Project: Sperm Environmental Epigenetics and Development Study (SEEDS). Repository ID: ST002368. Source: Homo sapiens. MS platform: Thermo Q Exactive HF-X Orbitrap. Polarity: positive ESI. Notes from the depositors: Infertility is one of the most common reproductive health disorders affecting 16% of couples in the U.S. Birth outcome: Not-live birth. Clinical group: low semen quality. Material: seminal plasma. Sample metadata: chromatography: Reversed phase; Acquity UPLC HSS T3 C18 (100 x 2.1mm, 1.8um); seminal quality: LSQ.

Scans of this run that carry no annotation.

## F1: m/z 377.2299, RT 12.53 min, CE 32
ion 79.054: 10, ion 113.109: 10, ion 121.066: 12, ion 302.792: 14, ion 303.191: 14, ion 323.202: 32, ion 341.212: 64, ion 359.221: 100

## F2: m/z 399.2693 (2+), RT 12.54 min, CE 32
ion 81.070: 29, ion 84.081: 100, ion 287.097: 25, ion 299.198: 61, ion 340.247: 34, ion 349.248: 59, ion 358.251: 61, ion 363.245: 25, ion 372.250: 50, ion 372.752: 39, ion 381.273: 77, ion 381.761: 27, ion 390.258: 59, ion 463.315: 80

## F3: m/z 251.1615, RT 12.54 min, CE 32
ion 84.960: 3, ion 98.984: 100, ion 99.081: 2, ion 143.001: 3, ion 161.013: 10, ion 173.011: 13, ion 174.995: 8, ion 188.972: 7, ion 191.025: 4, ion 206.979: 11, ion 218.978: 3, ion 219.020: 6, ion 236.995: 6

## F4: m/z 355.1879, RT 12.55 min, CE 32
ion 198.126: 1, ion 286.115: 1, ion 313.138: 1, ion 355.185: 100

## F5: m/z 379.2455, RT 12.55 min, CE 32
ion 109.965: 37, ion 361.236: 100

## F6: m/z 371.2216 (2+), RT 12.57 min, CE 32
ion 155.086: 7, ion 157.101: 4, ion 171.118: 4, ion 183.118: 5, ion 197.133: 7, ion 225.128: 5, ion 255.138: 5, ion 307.207: 10, ion 325.217: 30, ion 327.230: 6, ion 335.201: 16, ion 343.227: 6, ion 353.212: 52, ion 371.226: 100

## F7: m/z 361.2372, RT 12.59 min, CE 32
ion 81.070: 15, ion 93.070: 7, ion 119.086: 8, ion 131.086: 16, ion 133.065: 9, ion 145.102: 8, ion 147.081: 9, ion 159.080: 9, ion 173.133: 9, ion 301.215: 14, ion 315.233: 17, ion 325.217: 33, ion 343.227: 72, ion 361.241: 100

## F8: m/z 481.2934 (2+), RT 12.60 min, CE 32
ion 81.070: 38, ion 107.049: 34, ion 119.050: 44, ion 123.044: 79, ion 147.044: 62, ion 165.055: 98, ion 182.081: 55, ion 440.281: 29, ion 449.284: 33, ion 463.288: 61, ion 467.908: 26, ion 472.291: 100, ion 472.791: 62, ion 762.494: 31

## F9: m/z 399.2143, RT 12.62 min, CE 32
ion 55.054: 2, ion 71.085: 2, ion 81.070: 2, ion 84.081: 4, ion 114.103: 4, ion 299.201: 4, ion 340.244: 2, ion 349.251: 3, ion 358.257: 2, ion 371.753: 2, ion 399.215: 100

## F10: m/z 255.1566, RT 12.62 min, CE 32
ion 84.960: 100, ion 98.984: 23, ion 139.073: 22, ion 195.002: 21, ion 196.920: 20, ion 208.980: 32, ion 213.009: 49, ion 222.994: 51, ion 223.169: 32, ion 226.987: 23, ion 227.026: 21, ion 240.937: 23, ion 241.003: 32, ion 241.044: 20

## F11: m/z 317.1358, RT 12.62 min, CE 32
ion 71.086: 5, ion 84.960: 5, ion 99.081: 4, ion 159.117: 5, ion 167.086: 6, ion 183.117: 4, ion 185.097: 10, ion 201.043: 5, ion 201.127: 8, ion 203.145: 4, ion 215.144: 7, ion 233.152: 4, ion 281.190: 15, ion 299.154: 100

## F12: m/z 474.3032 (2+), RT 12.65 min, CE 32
ion 81.070: 29, ion 107.049: 32, ion 119.050: 25, ion 123.044: 28, ion 147.044: 17, ion 165.056: 30, ion 248.166: 29, ion 442.295: 20, ion 451.303: 24, ion 451.801: 22, ion 456.298: 23, ion 464.787: 32, ion 465.293: 100, ion 465.794: 52
